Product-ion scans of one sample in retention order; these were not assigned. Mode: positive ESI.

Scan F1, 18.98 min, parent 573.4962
strong (>30%): 461.4189
medium (5-30%): 460.4419 462.4237 513.3618 514.3124 517.2921 555.4753 556.4709 557.6441 558.5128
weak (<5%): 364.3239 418.4113 419.3840 497.4868 500.4829 501.5055 515.4288 516.6508 518.3289 528.3929 541.4784 559.7764

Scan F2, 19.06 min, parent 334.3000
strong (>30%): 113.0455 131.0768
medium (5-30%): 83.0383 109.1302 278.2252 316.2841 317.1909
weak (<5%): 123.0844 137.1705 149.1726 190.1222 193.1908 211.2233 213.1002 258.2420 288.1895 289.1884

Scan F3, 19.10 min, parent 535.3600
strong (>30%): 475.3196 517.4926 535.3669
medium (5-30%): 306.8517 422.4584 423.3736 438.6699 459.4450 476.2580 477.4406 479.4639 490.4504 503.4918 516.5804 518.4438
weak (<5%): 215.1417 402.4596 441.4534 446.8604 472.1482 478.5728 499.4901

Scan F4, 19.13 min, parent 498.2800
strong (>30%): 498.2829
medium (5-30%): 441.2166 442.2202
weak (<5%): 184.0736 185.0754 385.1523 386.1587

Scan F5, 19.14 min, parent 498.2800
strong (>30%): 441.3050 442.3081
medium (5-30%): 184.0862 480.4401
weak (<5%): 185.0606 186.0679 435.4771 453.4325 479.4814

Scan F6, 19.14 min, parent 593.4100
strong (>30%): 100.1121 184.0729 255.2325 256.2333 481.3256 537.1707
medium (5-30%): 105.0985 116.1012 136.1212 138.9503 171.9544 178.9236 186.1404 200.1918 253.7453 283.8055 309.2432 377.2395 396.3101 576.5685

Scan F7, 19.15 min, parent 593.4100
strong (>30%): 535.4124 575.5067
medium (5-30%): 480.3775 481.3503 517.5394 533.4842 534.4721 537.3467 548.4049 561.4810 576.4983 581.9865 584.4083 585.1190
weak (<5%): 255.2139 283.1097 389.3932 395.2832 503.4967 505.5288 557.5311 574.8941

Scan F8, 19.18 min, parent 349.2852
strong (>30%): 331.2384
medium (5-30%): 109.1159 123.0385 133.0932 137.0556 149.1819 151.0775 191.1289 203.1899 223.1434 233.1153 251.2325 279.2226 289.2520 291.2671 293.2336 303.2749 306.8987 313.3391 332.2654
weak (<5%): 163.1518 219.2427

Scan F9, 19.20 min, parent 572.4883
strong (>30%): 460.4172 557.5527
medium (5-30%): 306.2194 364.4042 418.4191 461.4096 500.5211 513.3230 554.4622 555.4287 558.5385
weak (<5%): 459.5451 491.5615 498.4582 509.4316 514.3970 516.6158 517.3315 560.8537

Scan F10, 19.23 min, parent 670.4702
strong (>30%): 196.1055 653.4249
medium (5-30%): 194.9996 530.5223 557.4086 558.5360 568.4805 610.5631 611.4082 612.4368 614.1860 622.4777 625.5004 635.5740 652.6289
weak (<5%): 468.4062 519.4890 569.6310 594.4986 596.4777 607.6368 651.8805

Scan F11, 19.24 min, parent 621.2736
strong (>30%): 565.2112 621.2737
medium (5-30%): 377.0552 433.1175 509.1490
weak (<5%): 369.1824

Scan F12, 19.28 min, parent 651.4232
strong (>30%): 184.0731 493.1487 535.1940 591.2579
medium (5-30%): 103.0392 133.0852 152.8063 219.7623 270.1837 283.2627 363.1714 407.0623 427.5046 437.0865 479.1337 510.3767 539.1547 549.2022 577.2115 595.2172 626.5384 633.2751

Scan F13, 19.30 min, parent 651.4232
strong (>30%): 535.2070 539.4719 591.3049 593.5402 595.3797 633.4355
medium (5-30%): 283.2422 313.2645 479.3124 537.5079 538.5444 561.4575 575.4291 577.3445 592.3907 596.3292 605.5200 606.4816 619.4984 634.3737 640.0109 642.4468

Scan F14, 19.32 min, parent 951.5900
strong (>30%): 363.1889 364.1762 419.2592 420.2518 475.3311 476.3644 477.3305
medium (5-30%): 251.0761 307.0611 308.1216 365.2628 421.2762
weak (<5%): 252.0134 895.6608 933.6965

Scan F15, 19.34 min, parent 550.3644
strong (>30%): 475.3753 505.4706 532.4518 533.4185
medium (5-30%): 365.3759 409.4630 419.2975 437.3850 438.3972 474.3640 476.4392 477.4284 487.2844 490.3824 491.4953 492.5295 493.7350 504.5322 514.5081 522.7201 531.5194 542.0811

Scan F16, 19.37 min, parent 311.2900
strong (>30%): 109.0874 151.1146 165.1479 275.2612 293.2292
medium (5-30%): 95.0753 97.1322 111.0876 123.0996 125.0751 127.0673 137.0961 149.0892 169.1136 177.1402 179.1940 191.1270 193.1798 205.1652 233.2306 249.2039 251.1948

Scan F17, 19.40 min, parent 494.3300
strong (>30%): 476.4511 477.3754
medium (5-30%): 353.3333 449.2769 475.4603
weak (<5%): 431.5199 433.5211 436.4351 438.5371 459.4455 463.3816 478.3088

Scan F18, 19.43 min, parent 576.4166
strong (>30%): 391.3709 436.4147 463.4443 464.4172 477.3922 558.4857 559.4727
medium (5-30%): 352.2812 435.4235 437.4437 448.5074 462.4894 475.5079 476.4084 516.5037 517.3971 518.4305 520.3138 531.4255 541.4395 548.6025 557.5010

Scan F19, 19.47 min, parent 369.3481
strong (>30%): 309.3017 351.3496
medium (5-30%): 183.2233 197.2332 213.2082 228.2272 229.1540 243.1841 247.2230 281.3485 291.3162 295.3204 313.3009 323.3521 324.3995 327.3405 333.3835 334.3835 341.4118 352.3392 354.3847
weak (<5%): 212.1682

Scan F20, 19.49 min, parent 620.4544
strong (>30%): 565.3226
medium (5-30%): 508.4574 522.6635 535.3315 560.5126 562.5178 564.2380 602.6393 603.4504
weak (<5%): 146.0949 184.0302 282.9604 539.6907 544.3913 556.6669 557.4631 575.4903 576.5589 584.6300 588.4905 609.4281 611.4061

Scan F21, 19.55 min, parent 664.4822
strong (>30%): 552.4471 606.3760 608.4751 646.4894
medium (5-30%): 479.4332 519.4796 551.4506 562.5812 601.3642 604.4786 607.4488 647.4351 653.1006
weak (<5%): 509.4066 534.5088 553.2528 578.4651 580.4807 609.4088 617.6989 619.6028 621.6799

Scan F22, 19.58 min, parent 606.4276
strong (>30%): 183.9842 493.4673 494.4200 588.5107
medium (5-30%): 265.2012 382.3775 465.4264 466.4850 467.4888 476.5280 477.5165 478.4833 492.4496 521.3472 543.5178 546.2885 548.4626 550.5010 561.4071 587.7567 589.4166 594.8906

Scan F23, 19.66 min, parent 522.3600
strong (>30%): 184.0950 477.3621 504.4501
medium (5-30%): 420.3203 421.3546 476.4224
weak (<5%): 478.0033 503.6974 505.3113

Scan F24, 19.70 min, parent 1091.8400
strong (>30%): 615.6553 616.6471 617.6300
medium (5-30%): 519.3421 618.4315 1033.7097 1074.8671
weak (<5%): 340.2563 347.3653 443.3104 453.4236 497.4606 518.6227 901.6487 933.5461 950.9905 971.9224 989.8268 1006.7354 1014.8687 1059.7294 1073.7391

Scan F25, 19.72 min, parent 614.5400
strong (>30%): 503.5459
medium (5-30%): 308.2143 460.5529 476.5496 559.5732
weak (<5%): 140.1767 348.3881 504.8481 525.8544

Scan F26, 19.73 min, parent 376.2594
strong (>30%): 358.3063
medium (5-30%): 209.1167 292.2938 293.2027 302.2289 303.1750 313.2346 319.3140 320.3280 330.2584 331.3984 332.3356 334.3011 340.3600 341.3066 357.4405 359.3189
weak (<5%): 123.1162 163.1113 224.2508 274.2288 344.2670

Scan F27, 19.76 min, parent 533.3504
strong (>30%): 421.3757 477.3819 515.4730 516.6932
medium (5-30%): 214.1505 230.2488 334.1064 367.3705 392.2738 400.1424 411.4412 419.3915 420.4402 433.4546 461.9454 473.4691 475.1324 488.4148 501.4362 523.9147 524.6187 525.5366

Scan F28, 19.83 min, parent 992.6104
strong (>30%): 104.1071 184.0734
medium (5-30%): 105.1102 185.0771 479.3331 496.3395 497.3428
weak (<5%): 124.9995 258.1104 478.3309

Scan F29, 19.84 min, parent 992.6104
strong (>30%): 496.3985 497.4063 600.5204
medium (5-30%): 478.3641 479.4789 510.5290 511.4389 518.4059 599.5753

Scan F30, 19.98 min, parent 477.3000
strong (>30%): 420.2964 421.2740
medium (5-30%): 364.2881 365.2455 419.2920 459.4051
weak (<5%): 321.3490 363.3487 458.4254

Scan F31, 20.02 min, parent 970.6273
strong (>30%): 518.4211 636.4095 658.7541 857.7864 858.8345 867.0828 872.8066 908.0273 928.0724 935.7273 938.7275 952.5299 953.3228 953.9294 962.3519
medium (5-30%): 688.0253 760.7036 840.0907 885.4537 894.8396 927.1102 939.7140

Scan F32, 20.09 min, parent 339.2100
strong (>30%): 321.2971
medium (5-30%): 279.2801 283.1794 293.2424 297.2943 303.2599 322.2732
weak (<5%): 109.0468 166.1711 167.1446 195.1834 237.1753 255.2090 263.2913 265.2220 269.2717 281.2003 285.3064 304.2874 307.2593 311.3114

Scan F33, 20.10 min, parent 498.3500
strong (>30%): 104.1071 184.0733 185.0770 186.0777
medium (5-30%): 105.1103 442.2199 480.3338
weak (<5%): 106.1106 315.2788 441.2165

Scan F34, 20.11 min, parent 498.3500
strong (>30%): 479.4615 480.4474
medium (5-30%): 104.1035 184.0930 185.0781 186.1035 441.3153 442.3070
weak (<5%): 105.1337 478.5047 481.3838

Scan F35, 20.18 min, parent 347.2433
strong (>30%): 291.1449 329.3067
medium (5-30%): 225.2398 235.1277
weak (<5%): 109.0705 123.0638 149.1190 151.1644 165.1667 179.1404 193.2012 207.1475 221.2113 231.2644 263.3206 277.2836 289.2773 301.2823 311.3877 319.1493 328.3671 330.2304

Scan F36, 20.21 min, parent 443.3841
strong (>30%): 387.1385 425.3423
medium (5-30%): 149.1400 191.2140 265.2471 285.2845 293.0215 299.2983 300.2264 317.2368 321.2041 341.3531 355.3507 380.3376 381.3169 383.3560 385.3529 397.3936 398.4452 407.3185 415.2382 426.3841

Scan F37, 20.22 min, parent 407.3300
strong (>30%): 133.0271 239.1158 257.2086 301.2562 335.1823 389.2932
medium (5-30%): 89.0653 151.0558 177.0794 213.1053 221.0753 285.2445 319.2866 323.2776 333.2632 347.2945 349.2861 351.2161 363.3139 371.4084 388.3623 390.2400

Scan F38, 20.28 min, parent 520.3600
strong (>30%): 363.1718 419.2343 475.2972
medium (5-30%): 307.1090
weak (<5%): 104.1071 461.2551 520.3582

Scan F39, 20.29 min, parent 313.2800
strong (>30%): 115.0473 171.1208 200.1371 284.2955 285.3096
medium (5-30%): 69.0826 98.0778 153.1295 185.0543 257.2578 295.2080
weak (<5%): 141.1017 156.1600 200.9155 229.2274 253.2341 255.2184 267.2174 269.2997 271.2260 277.3327 296.2971

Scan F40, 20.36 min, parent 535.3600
strong (>30%): 184.0733 437.0857 479.1363 490.2793 493.1476
medium (5-30%): 94.0438 106.9033 125.8798 133.0204 149.0161 213.7821 276.2432 286.9157 304.7924 315.8911 415.0479 422.2852 422.3160 423.2818 433.2133 434.2130 517.3104

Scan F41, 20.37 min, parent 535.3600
strong (>30%): 475.3560
medium (5-30%): 422.3536 423.3322 448.4658 476.3940 479.2676 489.4037 490.3298 493.3033 516.4526 517.4731
weak (<5%): 267.0943 334.9573 379.4377 394.4386 433.3424 447.4386 477.4846 499.4936 503.5635 518.4734 526.9421

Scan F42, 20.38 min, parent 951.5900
strong (>30%): 307.1091 308.1125 363.1717 364.1750 365.1777
medium (5-30%): 251.0467 252.0499 309.1152 419.2339 420.2375
weak (<5%): 253.0517 421.2404

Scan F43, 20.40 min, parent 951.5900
strong (>30%): 363.1991 364.1977 419.2535 420.2689 475.3615 476.3456 477.3241
medium (5-30%): 251.0252 252.0287 307.0981 308.1010 365.1911 421.2565
weak (<5%): 309.1652

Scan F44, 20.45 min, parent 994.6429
strong (>30%): 519.3280 520.4606
medium (5-30%): 437.4005 685.3895 747.6613 837.8607 933.7878 967.3694 976.8397
weak (<5%): 279.2409 423.6569 522.4141 743.6244 781.6422 805.4814 829.9358 855.9705 882.8812 945.8564 948.7433 970.8727 978.0839

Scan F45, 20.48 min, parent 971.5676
strong (>30%): 497.2793 498.2826
medium (5-30%): 171.1380 199.1691 441.2162 442.2188

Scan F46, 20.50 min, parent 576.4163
strong (>30%): 463.4183 464.3980 475.4457 477.4378 558.3804 559.4430
medium (5-30%): 281.1239 391.3831 393.4767 437.3764 474.7003 476.3616 489.4988 513.4135 516.5082 517.3670 518.4596 520.6278 521.3226 531.5593 541.4843 565.3893

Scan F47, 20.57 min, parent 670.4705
strong (>30%): 194.9638 196.1044 625.4145 652.4968 653.4058
medium (5-30%): 255.2002 367.2558 468.4135 485.4097 530.5186 531.4998 558.6023 568.4492 586.5276 607.3932 610.3933 611.4366 612.5817 614.6211 624.2012 635.4515 654.5535

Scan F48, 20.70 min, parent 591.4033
strong (>30%): 394.3777 478.4251 479.4315 533.4575
medium (5-30%): 281.2103 282.3161 393.4569 436.4782 437.4763 440.4532 515.4391 530.4072 531.5950 532.7916 559.5639 572.8229 573.5538 574.4968 580.1005 582.6857
weak (<5%): 138.1171 545.5149

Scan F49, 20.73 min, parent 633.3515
strong (>30%): 216.1233 419.2311 633.3519
medium (5-30%): 100.0759 123.1170 136.0526 218.1307 383.2544 570.3522
weak (<5%): 115.0391 159.0654 176.0920 182.1544 202.1076 242.1389 298.2017 353.2434 356.2310 445.2473 539.3331 567.3652 597.3757

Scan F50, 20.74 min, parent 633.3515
strong (>30%): 419.3153 597.4741
medium (5-30%): 216.1512 383.3077 567.4493
weak (<5%): 298.2266 501.4299 520.5369 521.4830 570.5002 598.5065 615.5704

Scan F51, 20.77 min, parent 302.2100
strong (>30%): 284.2896
medium (5-30%): 202.1711 203.2458 218.1895 232.2456 246.2323 259.3119 273.3441 285.1337
weak (<5%): 121.1606 140.1327 141.0052 149.0734 189.2119 198.2029 201.1245 216.1896 236.8511 244.2050 256.3124

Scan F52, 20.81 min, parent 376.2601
strong (>30%): 293.2700 358.3219
medium (5-30%): 109.1422 123.1660 203.1788 209.2411 235.2421 291.0709 292.2309 302.2508 316.3548 318.3748 319.2157 320.2707 330.2790 331.2531 334.2352 340.2494 341.2328 348.3638 357.3121 359.2412

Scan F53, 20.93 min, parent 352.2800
strong (>30%): 163.1107
medium (5-30%): 208.0757 334.3483 335.3253
weak (<5%): 230.2364 316.2185

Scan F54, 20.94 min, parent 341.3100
strong (>30%): 271.1310 285.3099 299.3405 323.3195
medium (5-30%): 137.1578 149.0695 151.1695 217.1876 219.2106 229.2242 257.1708 267.2676 281.3445 283.3050 295.3436 324.3612
weak (<5%): 183.2222 241.2621 253.2986 255.2142 265.2988 282.3011

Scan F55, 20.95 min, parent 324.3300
strong (>30%): 282.3328 306.2986
medium (5-30%): 86.0754 226.2266 240.1922 249.2488 254.2229 265.3038 268.2576 279.1756 288.3443 289.3057 296.3611 305.3359 307.3248
weak (<5%): 114.1106 142.1365 178.1928 196.2519 228.2359 278.2774 280.2856

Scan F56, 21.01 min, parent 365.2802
strong (>30%): 347.3430
medium (5-30%): 109.0863 123.1065 151.1473 163.0933 165.1711 243.1443 263.2697 305.2367 307.2614 309.1992 319.3032 320.3157 329.3217 337.3570 348.3073
weak (<5%): 149.0636 205.2057 239.1825 291.2778 323.3832 346.4026

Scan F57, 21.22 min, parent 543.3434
strong (>30%): 215.1277 283.2632
medium (5-30%): 216.1309 284.2676
weak (<5%): 99.0144 100.9671 105.1379 116.1060 140.1434 149.0585 167.0389 367.2429 375.7485 400.9611

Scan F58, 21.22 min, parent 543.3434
strong (>30%): 215.2188 283.2898 485.2976 487.3782 525.4535
medium (5-30%): 216.2012 284.2723 403.4972 421.3983 430.4741 431.4593 467.4153 469.4324 480.4139 483.3387 497.4325 498.3838 499.2414 511.5341 524.5576 526.4748 534.8757

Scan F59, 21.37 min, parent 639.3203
strong (>30%): 611.4116
medium (5-30%): 369.2296 583.3928 621.3948
weak (<5%): 433.2043 612.2547

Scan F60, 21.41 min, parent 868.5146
strong (>30%): 216.0726 371.2380 453.4228 499.3424 581.4716 654.4929 821.6228
medium (5-30%): 202.0539 298.1838 324.2243 571.4909 699.5842 736.5872
weak (<5%): 371.9990 397.3575 416.3065 538.4089 680.6393 683.7042 689.6637 693.6448 851.6962

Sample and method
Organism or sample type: Homo sapiens
MS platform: LTQ Orbitrap Velos
Method: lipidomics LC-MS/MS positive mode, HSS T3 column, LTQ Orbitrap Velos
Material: primary human airway epithelial cells
Treatment: mock infection
Time: 36 h
Project: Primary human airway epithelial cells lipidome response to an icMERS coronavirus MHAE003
